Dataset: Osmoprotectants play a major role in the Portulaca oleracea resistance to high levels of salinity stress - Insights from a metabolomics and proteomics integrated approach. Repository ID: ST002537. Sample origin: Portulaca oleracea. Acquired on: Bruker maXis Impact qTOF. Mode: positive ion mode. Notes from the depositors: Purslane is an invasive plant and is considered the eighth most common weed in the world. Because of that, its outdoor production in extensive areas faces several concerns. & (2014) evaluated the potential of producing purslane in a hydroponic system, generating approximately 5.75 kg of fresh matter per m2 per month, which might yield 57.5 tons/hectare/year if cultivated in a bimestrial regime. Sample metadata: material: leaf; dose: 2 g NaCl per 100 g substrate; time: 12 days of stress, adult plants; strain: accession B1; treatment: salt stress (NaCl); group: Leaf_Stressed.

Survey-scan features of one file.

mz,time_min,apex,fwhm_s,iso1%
428.798,0.16,2.0e3,2,-
489.805,0.17,2.8e3,4,-
301.141,0.18,2.6e3,7,-
356.909,0.24,1.9e3,42,-
362.926,0.24,1.8e3,45,-
457.261,0.25,1.9e3,10,-
329.172,0.44,2.5e3,49,-
310.912,0.45,2.0e3,45,-
284.957,0.51,1.8e3,34,-
304.895,0.55,2.1e3,16,-
294.938,0.59,5.0e3,45,-
469.329,0.59,2.7e3,48,-
288.921,0.70,3.5e3,44,-
477.822,0.92,1.8e3,6,48
495.832,0.93,1.5e3,11,-
339.105,0.93,1.2e4,3,18
355.079,0.93,1.2e4,3,15
365.105,0.93,9.9e3,3,18
433.146,0.93,4.9e3,3,34
463.156,0.93,3.2e3,3,-
323.109,0.93,1.8e3,3,-
491.838,0.93,1.6e3,16,-
381.080,0.94,4.5e3,4,20
449.121,0.94,4.2e3,3,-
379.100,0.94,3.1e3,4,-
431.110,0.94,2.9e3,4,-
415.136,0.94,2.4e3,3,-
334.150,0.95,3.5e3,4,27
430.244,0.95,3.2e3,7,-
395.074,0.95,3.0e3,4,-
325.090,0.95,2.4e3,3,-
479.131,0.95,2.1e3,3,36
457.267,0.95,2.1e3,7,-
341.063,0.95,2.0e3,4,-
375.145,0.95,1.9e3,3,-
431.241,0.95,1.5e3,6,-
485.303,0.96,3.3e3,16,-
371.074,0.96,1.7e3,3,-
317.119,0.96,1.6e3,3,-
427.172,0.97,3.7e3,4,35
427.136,0.97,2.9e3,4,-
397.130,0.97,2.0e3,4,-
1144.656,0.97,2.0e3,5,142
425.158,0.98,6.4e3,4,32
411.157,0.98,2.6e3,3,-
411.199,0.98,2.5e3,2,-
389.159,0.98,2.2e3,2,-
371.147,0.98,5.5e3,4,19
409.181,0.98,4.0e3,5,26
345.141,0.98,2.7e3,7,-
413.112,0.98,1.7e3,3,-
326.160,0.98,1.6e3,4,-
387.142,0.98,1.6e3,4,-
303.084,0.98,1.5e3,3,-
326.232,0.99,3.5e3,3,-
324.216,0.99,2.2e3,3,-
320.186,0.99,1.6e3,4,-
441.154,0.99,1.5e3,4,-
355.173,1.00,3.4e3,4,26
340.212,1.00,3.1e3,3,27
378.169,1.00,3.0e3,3,37
304.190,1.01,4.7e3,3,34
362.194,1.01,3.4e3,3,38
441.246,1.01,2.3e3,4,-
322.201,1.02,7.4e3,3,18
327.007,1.10,1.6e3,51,-
304.300,1.10,1.6e3,3,-
904.524,1.13,1.7e3,4,-
318.300,1.15,3.1e3,3,-
934.535,1.15,1.6e3,4,78
325.144,1.16,3.3e3,4,27
293.210,1.17,2.0e3,8,-
468.388,1.19,1.5e3,6,-
742.472,1.21,3.5e3,4,52
763.407,1.21,2.6e3,4,56
778.442,1.21,1.9e3,4,-
747.428,1.22,5.6e3,4,41
537.303,1.22,4.1e3,4,39
553.276,1.22,2.4e3,4,35
353.268,1.22,2.1e3,7,-
772.483,1.23,4.0e3,4,50
745.412,1.23,3.2e3,5,-
740.456,1.23,2.2e3,4,67
777.438,1.23,3.8e3,4,-
285.335,1.24,4.3e3,4,-
409.274,1.29,2.6e3,7,-
749.443,1.29,1.6e3,5,53
485.292,1.30,6.8e3,4,47
489.806,1.33,2.5e3,3,-
471.795,1.33,2.3e3,3,-
297.878,1.33,1.8e3,20,-
520.339,1.33,1.6e3,6,-
634.452,1.36,2.3e3,5,-
722.507,1.37,2.0e3,5,60
678.479,1.37,1.8e3,5,56
601.422,1.38,1.3e4,9,34
590.425,1.38,1.9e3,5,-
584.419,1.38,2.6e3,7,42
583.415,1.39,4.1e3,6,-
502.373,1.39,1.5e3,5,-
329.171,1.40,2.9e3,43,-
546.399,1.40,1.9e3,5,-
565.404,1.41,1.6e3,9,-
599.410,1.43,1.9e3,15,-
600.417,1.45,1.9e4,9,-
824.551,1.53,1.5e3,11,-
533.280,1.55,2.0e3,4,47
829.502,1.56,1.8e3,7,46
813.510,1.57,2.0e3,5,-
353.266,1.59,2.4e3,5,-
304.261,1.63,1.9e3,5,-
811.495,1.65,2.2e3,4,55
601.424,1.66,1.9e4,10,37
600.417,1.66,1.3e4,10,-
934.639,1.68,2.3e3,4,62
955.570,1.68,1.6e3,4,86
762.490,1.69,1.7e3,4,46
321.206,1.70,1.9e3,5,-
639.381,1.74,2.2e3,9,52
304.895,1.79,1.6e3,28,-
586.358,1.83,3.0e3,64,-
359.315,1.84,1.8e3,9,-
368.426,1.85,1.8e3,6,-
381.298,1.88,4.4e3,5,27
284.957,1.88,1.9e3,40,-
332.292,1.89,2.2e3,4,37
310.310,1.90,1.0e4,5,20
586.433,1.92,1.8e3,6,-
439.341,1.92,1.7e3,4,-
939.547,1.93,3.4e3,5,67
294.938,1.95,3.4e3,56,-
584.422,1.95,3.3e3,8,-
585.428,1.96,3.7e3,8,-
710.474,1.98,2.1e3,5,-
310.913,1.98,1.8e3,6,-
336.326,1.98,2.6e3,5,-
489.806,1.99,2.0e3,2,-
471.795,1.99,1.8e3,4,-
740.521,2.00,1.6e3,6,-
413.266,2.03,2.1e4,6,28
429.240,2.03,1.3e4,6,35
834.538,2.03,2.5e3,5,69
391.285,2.05,2.1e4,6,30
975.543,2.08,1.1e4,5,76
463.378,2.08,3.0e3,7,-
1027.556,2.08,2.8e3,6,83
464.382,2.08,1.7e3,5,-
959.569,2.08,8.4e4,5,58
954.614,2.08,6.5e4,5,53
1095.543,2.08,1.7e3,6,76
307.262,2.09,1.7e3,5,-
479.373,2.09,1.5e3,6,-
833.516,2.12,1.6e3,6,63
850.543,2.13,2.8e3,5,-
695.464,2.18,1.6e3,5,-
712.490,2.18,4.9e3,6,46
745.499,2.19,1.6e3,6,-
312.326,2.21,2.1e3,5,-
762.527,2.22,1.9e3,7,-
378.298,2.23,2.3e3,6,-
338.342,2.26,3.0e5,6,22
360.324,2.26,6.3e4,5,23
376.298,2.26,2.1e4,6,27
321.315,2.26,1.4e4,6,28
675.676,2.26,1.1e4,5,55
697.658,2.26,3.1e3,4,46
303.304,2.27,3.0e3,6,-
297.878,2.27,2.6e3,4,-
489.806,2.27,2.3e3,2,-
471.795,2.27,1.8e3,4,-
726.506,2.27,1.9e3,3,-
599.446,2.32,1.6e3,8,-
551.425,2.32,2.4e4,8,50
961.584,2.33,1.4e4,6,48
977.558,2.33,1.7e3,5,92
459.362,2.33,1.7e3,6,-
568.427,2.34,4.3e4,9,52
956.629,2.34,9.7e3,6,75
345.257,2.34,1.6e3,8,-
852.558,2.37,3.9e3,6,51
835.532,2.37,2.5e3,6,-
419.315,2.37,2.5e3,16,-
857.513,2.39,1.7e3,7,66
309.279,2.40,3.9e3,6,25
457.267,2.40,2.0e3,12,-
441.297,2.41,2.3e3,12,34
736.490,2.41,1.6e3,6,61
688.490,2.42,3.1e3,6,36
778.537,2.44,1.7e4,7,54
925.531,2.47,2.3e3,7,74
714.505,2.47,6.5e3,8,51
719.460,2.48,1.7e3,8,-
764.542,2.49,2.0e3,5,-
812.554,2.50,7.2e3,6,-
817.504,2.50,2.4e3,6,50
813.490,2.51,5.4e4,7,51
613.481,2.51,1.5e4,6,43
775.534,2.51,2.8e3,6,64
739.535,2.51,1.8e3,8,-
792.561,2.52,1.6e5,6,48
